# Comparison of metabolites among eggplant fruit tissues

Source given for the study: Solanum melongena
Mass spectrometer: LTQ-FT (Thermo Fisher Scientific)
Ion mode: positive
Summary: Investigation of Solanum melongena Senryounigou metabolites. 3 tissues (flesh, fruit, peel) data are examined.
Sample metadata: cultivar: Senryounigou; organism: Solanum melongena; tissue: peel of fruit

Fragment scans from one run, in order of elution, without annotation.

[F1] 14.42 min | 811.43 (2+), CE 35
(456.20 4) (665.99 14) (666.90 8) (679.85 32) (680.57 41) (681.47 3) (722.62 12) (723.58 5) (736.61 100) (737.57 24) (787.96 7) (788.61 12) (793.28 11) (994.45 4) (1065.63 8) (1066.53 5) (1164.63 15) (1165.54 12) (1166.53 5) (1221.63 9) (1222.67 4) (1223.71 4)

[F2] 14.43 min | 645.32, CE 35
(262.20 22) (263.37 5) (293.30 5) (317.27 5) (331.14 5) (353.38 7) (384.35 6) (442.36 9) (452.20 8) (453.27 11) (470.27 100) (471.44 28) (487.29 10) (488.48 8) (567.24 9) (591.30 9) (592.49 7) (609.36 32) (610.48 14) (627.32 99) (628.36 76) (629.32 11)

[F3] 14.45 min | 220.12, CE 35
(72.03 3) (90.07 39) (91.16 1) (116.02 6) (174.12 5) (175.20 1) (184.12 29) (185.24 4) (202.18 100) (203.17 9)

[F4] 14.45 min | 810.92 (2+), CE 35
(308.24 3) (666.14 20) (679.88 38) (680.60 45) (722.62 18) (723.44 4) (728.12 5) (736.61 100) (737.66 18) (788.14 22) (789.14 5) (793.20 5) (794.05 5) (994.52 6) (995.48 3) (1065.61 11) (1066.65 5) (1164.57 18) (1165.60 15) (1166.69 4) (1221.60 10) (1222.73 10)

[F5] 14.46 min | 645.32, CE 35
(262.18 16) (348.41 5) (353.30 7) (371.36 5) (399.39 6) (442.30 7) (452.38 12) (453.33 15) (470.28 100) (471.38 18) (487.37 6) (488.30 7) (557.22 4) (567.31 7) (585.31 4) (591.36 8) (592.47 7) (609.40 35) (610.35 17) (627.31 100) (628.39 70) (629.42 10)

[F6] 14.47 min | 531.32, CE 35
(165.05 2) (221.35 1) (222.24 43) (223.22 7) (293.26 100) (294.24 13) (367.29 2) (368.29 1) (513.32 10) (514.46 4)

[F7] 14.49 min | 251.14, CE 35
(72.15 2) (89.18 13) (114.13 7) (115.09 3) (138.17 2) (163.10 8) (192.22 7) (234.14 100) (235.15 15)

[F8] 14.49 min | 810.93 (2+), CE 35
(666.11 16) (666.97 3) (680.13 56) (681.04 15) (722.69 17) (723.55 3) (727.69 4) (728.54 4) (736.65 100) (737.46 21) (738.22 4) (787.83 10) (788.65 9) (792.82 3) (793.51 8) (1065.52 8) (1066.51 5) (1164.61 18) (1165.65 14) (1166.76 3) (1221.62 10) (1222.65 5)

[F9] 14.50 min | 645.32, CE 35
(262.28 19) (317.21 15) (335.22 6) (353.37 14) (442.38 7) (452.33 8) (453.29 16) (470.31 83) (471.40 37) (487.44 11) (488.47 9) (549.47 4) (567.44 6) (581.49 4) (591.28 6) (592.28 7) (593.21 4) (609.33 36) (610.38 19) (627.40 100) (628.42 72) (629.38 13)

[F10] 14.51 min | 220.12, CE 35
(72.07 2) (90.12 40) (116.14 5) (174.19 4) (175.24 5) (184.20 30) (185.14 3) (191.07 1) (202.09 100) (203.25 10)

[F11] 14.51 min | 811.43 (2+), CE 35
(666.19 17) (667.24 6) (671.26 4) (680.10 100) (681.06 24) (722.57 21) (723.75 6) (727.83 11) (736.38 89) (737.08 87) (738.05 9) (788.15 22) (789.00 5) (793.22 13) (994.50 5) (1065.57 18) (1066.67 8) (1164.63 30) (1165.59 16) (1166.64 7) (1221.70 9) (1222.66 8)

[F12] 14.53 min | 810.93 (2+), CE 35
(665.85 17) (666.60 21) (679.87 66) (680.55 60) (681.56 8) (722.67 28) (723.54 7) (727.81 13) (736.37 93) (737.10 100) (738.02 11) (788.05 28) (789.25 14) (793.15 14) (794.18 7) (994.48 9) (1065.64 14) (1066.64 7) (1164.56 34) (1165.56 17) (1221.64 18) (1222.64 8)

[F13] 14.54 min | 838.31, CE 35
(266.18 7) (284.42 4) (321.19 29) (322.24 5) (339.04 35) (352.32 4) (460.13 4) (465.12 5) (478.35 11) (496.19 24) (500.72 4) (514.17 100) (515.39 10) (663.17 18) (676.06 4) (740.23 5) (783.70 4) (802.18 4) (803.04 6) (818.46 4) (820.11 13) (821.51 4)

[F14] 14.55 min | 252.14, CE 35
(89.11 13) (114.12 5) (115.09 4) (138.21 2) (152.20 1) (163.04 8) (192.19 7) (234.19 100) (235.21 17) (236.25 2)

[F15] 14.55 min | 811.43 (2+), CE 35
(308.21 4) (665.83 12) (666.69 12) (680.06 77) (680.85 12) (681.56 8) (722.40 14) (723.10 16) (727.89 12) (736.35 81) (737.19 100) (788.28 29) (793.35 15) (794.23 7) (994.48 6) (1065.53 12) (1066.57 8) (1164.57 30) (1165.53 16) (1166.60 8) (1221.65 11) (1222.62 5)

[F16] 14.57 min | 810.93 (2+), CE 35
(666.13 16) (680.11 57) (681.08 16) (722.58 15) (723.24 4) (727.68 4) (736.61 100) (737.54 21) (788.01 15) (788.67 10) (792.96 4) (793.67 7) (794.51 2) (994.65 6) (995.61 2) (1065.48 8) (1066.53 4) (1164.56 18) (1165.54 12) (1166.62 3) (1221.69 8) (1222.70 6)

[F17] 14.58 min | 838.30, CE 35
(266.22 17) (302.21 13) (321.32 48) (322.19 6) (334.14 11) (338.99 38) (340.21 6) (460.42 12) (466.12 6) (478.06 9) (483.29 6) (496.15 9) (514.21 100) (515.14 17) (626.77 6) (627.55 25) (662.89 31) (676.32 10) (800.72 8) (819.44 8) (820.46 29) (822.31 12)

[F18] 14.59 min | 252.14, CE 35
(72.19 1) (89.18 13) (114.09 6) (115.12 3) (138.14 2) (163.13 8) (192.13 6) (193.19 1) (234.15 100) (235.15 14) (236.26 2)

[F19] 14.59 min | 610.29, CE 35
(174.23 3) (195.15 15) (224.22 2) (236.17 6) (336.32 3) (348.20 2) (365.25 16) (366.35 6) (368.32 10) (369.42 2) (397.26 100) (398.29 23) (399.42 3) (436.33 15) (437.41 5) (448.28 99) (449.29 24) (450.27 4) (577.41 25) (578.41 6) (591.25 3) (592.31 4)

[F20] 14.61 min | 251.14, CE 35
(72.11 2) (89.09 12) (114.07 5) (115.14 3) (138.16 1) (163.15 8) (192.15 7) (234.15 100) (235.19 13)

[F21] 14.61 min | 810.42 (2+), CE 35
(308.32 4) (666.16 16) (680.08 70) (681.06 15) (722.68 17) (723.55 4) (727.68 6) (735.92 3) (736.69 100) (737.69 21) (787.94 8) (788.68 15) (793.24 10) (794.13 4) (994.46 5) (1065.52 8) (1066.58 8) (1164.61 22) (1165.56 11) (1166.55 4) (1221.55 9) (1222.69 9)

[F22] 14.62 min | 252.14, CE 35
(89.17 14) (114.10 5) (115.17 3) (138.15 2) (163.10 9) (164.18 1) (192.20 7) (193.26 1) (234.13 100) (235.19 14) (236.25 2)

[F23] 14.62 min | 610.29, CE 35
(174.22 2) (195.19 15) (224.18 3) (236.15 10) (365.16 12) (366.34 6) (368.33 14) (369.23 3) (395.29 3) (396.67 12) (397.33 96) (398.39 25) (434.37 3) (436.23 15) (437.19 5) (448.29 100) (449.31 24) (450.33 5) (577.32 22) (578.31 8) (591.41 3) (592.38 5)

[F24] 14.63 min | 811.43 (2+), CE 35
(308.39 4) (456.20 4) (666.05 26) (680.11 86) (681.09 12) (722.37 14) (723.11 18) (727.58 8) (736.37 94) (737.08 100) (737.99 10) (788.10 21) (789.07 4) (792.97 7) (793.76 6) (994.57 5) (1065.57 14) (1066.70 5) (1164.62 23) (1165.58 20) (1221.67 11) (1222.66 12)

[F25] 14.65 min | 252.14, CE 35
(89.16 12) (114.12 5) (115.20 3) (138.23 2) (163.07 10) (192.15 7) (234.21 100) (235.18 14) (236.25 1)

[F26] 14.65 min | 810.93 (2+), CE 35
(665.84 13) (666.51 12) (679.85 67) (680.55 56) (681.52 7) (722.39 15) (723.07 16) (727.65 12) (736.36 96) (737.14 100) (788.11 21) (789.20 6) (793.18 18) (794.14 8) (994.51 7) (1065.48 10) (1066.62 8) (1164.61 28) (1165.64 22) (1221.62 16) (1222.62 15) (1223.55 7)

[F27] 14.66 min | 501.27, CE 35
(163.14 2) (234.23 8) (251.19 100) (252.26 2)

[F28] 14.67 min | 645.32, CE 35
(317.30 11) (335.23 11) (353.20 29) (354.22 6) (371.35 6) (382.20 5) (424.30 7) (452.41 11) (453.33 14) (470.31 61) (471.27 11) (487.44 19) (550.51 6) (567.38 6) (591.45 9) (592.40 11) (609.34 34) (610.44 6) (623.24 7) (627.40 100) (628.47 64) (629.41 13)

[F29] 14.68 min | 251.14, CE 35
(72.14 2) (89.08 13) (114.02 5) (115.09 4) (138.16 2) (163.07 9) (192.18 8) (234.12 100) (235.20 14)

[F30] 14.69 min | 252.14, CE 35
(89.14 11) (114.17 6) (115.19 4) (138.21 1) (163.09 9) (164.16 1) (192.26 7) (234.17 100) (235.23 14) (236.28 2)

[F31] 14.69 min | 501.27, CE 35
(163.12 2) (234.25 8) (251.15 100) (252.18 1)

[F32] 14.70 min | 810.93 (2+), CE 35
(308.27 6) (665.91 11) (666.54 15) (680.06 100) (681.06 16) (722.34 18) (723.05 13) (727.63 8) (735.76 6) (736.40 94) (737.11 90) (738.07 5) (788.11 23) (789.02 8) (793.35 14) (994.37 7) (1065.48 15) (1066.59 7) (1164.60 32) (1165.66 21) (1221.64 15) (1222.68 6)

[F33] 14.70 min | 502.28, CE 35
(163.15 1) (234.19 8) (251.21 100) (252.19 8)

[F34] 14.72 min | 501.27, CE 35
(163.08 2) (234.22 9) (251.18 100)

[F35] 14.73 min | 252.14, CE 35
(72.09 1) (89.11 14) (114.24 6) (115.22 4) (138.07 1) (163.12 9) (192.11 6) (234.18 100) (235.28 14) (236.22 2)

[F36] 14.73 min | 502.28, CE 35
(163.10 2) (234.19 7) (251.16 100) (252.28 9)

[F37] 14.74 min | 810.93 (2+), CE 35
(666.12 21) (667.01 4) (680.09 72) (681.04 15) (722.54 20) (723.64 5) (728.18 3) (736.63 100) (737.47 15) (738.13 4) (788.17 14) (788.91 6) (793.44 7) (794.25 5) (994.51 6) (1065.42 12) (1066.63 5) (1067.43 3) (1164.58 21) (1165.57 15) (1221.64 11) (1222.69 7)

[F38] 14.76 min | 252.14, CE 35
(89.17 14) (114.10 6) (115.13 3) (138.17 2) (163.06 9) (192.16 7) (234.13 100) (235.16 14) (236.21 1)

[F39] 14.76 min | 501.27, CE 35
(163.04 6) (234.25 7) (251.21 100) (252.16 3) (470.22 3)

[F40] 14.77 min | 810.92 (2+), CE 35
(308.26 6) (665.85 13) (666.58 13) (680.04 100) (680.94 16) (722.53 20) (723.34 12) (727.96 24) (736.43 91) (737.07 98) (788.18 31) (789.14 8) (793.13 16) (793.97 8) (994.61 7) (1065.46 14) (1066.48 7) (1164.56 38) (1165.63 23) (1166.70 6) (1221.54 20) (1222.64 6)

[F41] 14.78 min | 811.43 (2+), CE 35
(666.18 33) (667.10 5) (679.83 48) (680.59 53) (722.48 15) (723.20 8) (727.77 9) (728.44 5) (736.34 82) (737.10 100) (737.98 8) (788.16 30) (789.18 5) (793.62 14) (994.53 7) (1065.49 10) (1066.55 8) (1164.60 32) (1165.61 15) (1166.62 7) (1221.61 11) (1222.61 8)

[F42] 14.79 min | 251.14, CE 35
(72.09 2) (89.15 14) (98.04 1) (114.20 5) (115.20 4) (138.19 2) (163.06 9) (192.19 7) (234.14 100) (235.24 14)

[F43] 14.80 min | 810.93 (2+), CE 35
(666.08 18) (671.76 3) (679.88 37) (680.58 34) (681.69 4) (722.34 8) (723.07 11) (727.45 3) (736.54 100) (737.42 19) (738.14 8) (788.19 15) (793.21 5) (794.28 4) (994.53 5) (1065.46 8) (1066.63 4) (1164.62 18) (1165.55 10) (1221.56 10) (1222.62 6) (1223.72 3)

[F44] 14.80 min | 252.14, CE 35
(89.15 13) (114.11 6) (115.13 3) (138.20 2) (163.08 10) (164.22 1) (192.16 6) (234.19 100) (235.28 14) (236.26 2)

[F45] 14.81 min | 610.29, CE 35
(174.28 3) (195.09 17) (236.10 12) (365.24 13) (366.35 6) (368.30 13) (369.17 3) (395.38 3) (396.71 13) (397.33 98) (398.29 23) (434.35 6) (436.19 18) (437.18 3) (448.31 100) (449.34 23) (450.32 6) (577.35 22) (578.41 8) (579.34 3) (591.25 4) (592.32 3)

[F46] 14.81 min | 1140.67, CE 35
(914.78 2) (928.70 1) (965.61 1) (993.56 1) (1010.39 2) (1011.61 2) (1038.55 1) (1048.30 1) (1053.63 3) (1054.64 2) (1064.83 1) (1081.62 100) (1082.63 56) (1083.65 20) (1084.72 6) (1111.62 1) (1112.52 2) (1121.67 40) (1122.76 21) (1123.87 12) (1124.77 3)

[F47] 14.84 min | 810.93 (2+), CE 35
(666.01 15) (666.90 6) (679.82 25) (680.60 20) (681.49 4) (722.78 23) (727.48 6) (728.24 3) (736.64 100) (737.56 27) (780.50 3) (788.13 14) (793.14 7) (794.02 6) (994.51 3) (1065.54 7) (1066.64 6) (1164.52 13) (1165.54 9) (1166.59 4) (1221.59 10) (1222.58 5)

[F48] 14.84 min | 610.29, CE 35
(174.25 3) (195.11 20) (196.22 3) (236.20 7) (365.39 14) (366.34 5) (368.11 11) (395.24 3) (396.60 12) (397.27 96) (398.28 27) (399.39 3) (434.31 4) (436.14 15) (437.28 3) (448.29 100) (449.29 23) (450.28 4) (577.32 26) (578.32 9) (591.34 3) (592.42 3)

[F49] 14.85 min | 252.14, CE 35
(89.09 14) (114.09 6) (115.21 4) (138.18 1) (163.19 9) (192.22 7) (234.17 100) (235.23 14) (236.19 2)

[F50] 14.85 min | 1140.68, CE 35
(914.58 4) (915.60 1) (1010.64 3) (1011.59 4) (1053.77 4) (1054.71 3) (1055.50 1) (1081.64 100) (1082.66 50) (1083.66 18) (1084.66 7) (1095.30 2) (1111.77 2) (1114.12 1) (1121.67 46) (1122.67 21) (1123.78 6) (1124.82 1)

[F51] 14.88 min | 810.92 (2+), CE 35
(665.93 13) (666.65 15) (671.22 4) (680.07 70) (681.05 15) (722.73 19) (727.71 5) (736.67 100) (737.64 23) (780.30 4) (788.16 22) (789.25 4) (793.24 10) (794.20 4) (994.38 4) (1065.50 8) (1066.60 6) (1164.61 26) (1165.57 15) (1221.59 10) (1222.67 8) (1223.71 4)

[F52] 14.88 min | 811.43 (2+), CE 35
(665.87 8) (666.61 11) (680.12 64) (681.21 12) (722.37 10) (723.23 9) (727.70 7) (736.66 100) (737.66 21) (787.88 10) (788.55 12) (793.31 10) (794.15 3) (994.52 6) (995.71 3) (1065.52 9) (1066.60 5) (1164.58 22) (1165.67 11) (1166.67 4) (1221.59 7) (1222.65 7)

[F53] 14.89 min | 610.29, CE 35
(195.25 18) (224.23 2) (236.24 8) (336.36 2) (365.28 13) (366.26 5) (368.36 10) (369.26 3) (380.20 3) (395.33 3) (397.26 95) (398.36 21) (399.36 3) (404.43 3) (436.23 12) (437.24 2) (448.27 100) (449.30 26) (450.39 3) (577.35 25) (578.38 7) (592.27 3)

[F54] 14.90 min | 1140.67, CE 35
(879.55 3) (880.44 1) (881.42 2) (899.65 1) (927.75 1) (982.33 2) (1010.71 4) (1011.64 3) (1039.64 1) (1053.86 4) (1054.93 2) (1055.75 1) (1077.78 2) (1081.68 100) (1082.61 60) (1083.66 35) (1084.64 7) (1112.25 7) (1121.74 52) (1122.73 25) (1123.72 8) (1124.54 3)

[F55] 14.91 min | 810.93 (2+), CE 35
(666.08 27) (679.86 61) (680.55 51) (681.57 6) (722.37 13) (723.21 14) (727.58 6) (728.34 6) (736.42 100) (737.14 78) (738.10 10) (787.94 17) (788.59 12) (793.73 13) (994.66 6) (1065.42 14) (1066.57 9) (1164.64 33) (1165.56 15) (1166.58 7) (1221.68 14) (1222.76 13)

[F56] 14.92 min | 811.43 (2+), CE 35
(439.24 6) (666.05 24) (667.04 7) (679.88 60) (680.58 60) (681.48 7) (722.43 15) (723.12 19) (727.72 8) (736.36 89) (737.16 100) (788.20 37) (793.30 11) (794.13 9) (994.52 9) (1065.58 15) (1066.74 10) (1164.64 31) (1165.61 18) (1166.60 6) (1221.51 13) (1222.51 11)

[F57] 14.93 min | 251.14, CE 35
(72.03 2) (89.07 13) (114.14 5) (115.15 3) (138.17 1) (152.15 3) (163.15 9) (174.17 2) (192.16 8) (207.29 2) (233.24 2) (234.18 100) (235.18 14) (241.88 3)

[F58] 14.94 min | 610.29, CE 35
(174.26 2) (195.14 12) (236.16 7) (348.22 3) (365.19 12) (366.32 5) (368.35 11) (395.34 5) (397.25 98) (398.33 24) (399.38 2) (413.40 3) (436.24 12) (437.31 3) (448.22 100) (449.25 25) (450.28 3) (577.34 24) (578.36 9) (591.26 2) (592.38 3) (594.38 2)

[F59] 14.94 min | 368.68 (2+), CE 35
(315.76 3) (316.39 1) (351.39 6) (360.39 100) (361.39 6) (648.29 2) (649.27 1)

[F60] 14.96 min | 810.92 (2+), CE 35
(665.84 19) (666.57 16) (680.15 100) (681.11 20) (722.37 14) (723.19 15) (727.40 6) (728.12 9) (736.39 91) (737.15 77) (738.08 9) (787.86 17) (788.69 14) (792.82 5) (793.59 12) (994.49 7) (1065.50 15) (1066.55 7) (1164.53 29) (1165.59 17) (1221.61 11) (1222.64 10)

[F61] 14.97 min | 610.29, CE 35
(174.21 3) (195.18 15) (224.23 2) (236.25 7) (365.29 11) (366.29 4) (368.34 8) (369.38 2) (397.30 100) (398.32 21) (399.30 4) (434.38 3) (436.23 13) (437.22 3) (448.30 88) (449.34 22) (450.34 5) (577.39 24) (578.35 8) (591.29 4) (592.33 4) (593.45 2)

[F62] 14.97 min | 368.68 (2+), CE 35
(315.85 3) (351.18 4) (351.93 2) (360.31 100) (361.32 7) (648.36 2)

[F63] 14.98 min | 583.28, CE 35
(440.32 1) (453.45 1) (465.42 1) (470.36 6) (471.30 2) (482.38 4) (496.37 5) (497.35 3) (519.38 1) (521.37 6) (522.41 8) (523.48 2) (539.33 100) (540.31 29) (563.63 2) (564.65 1)
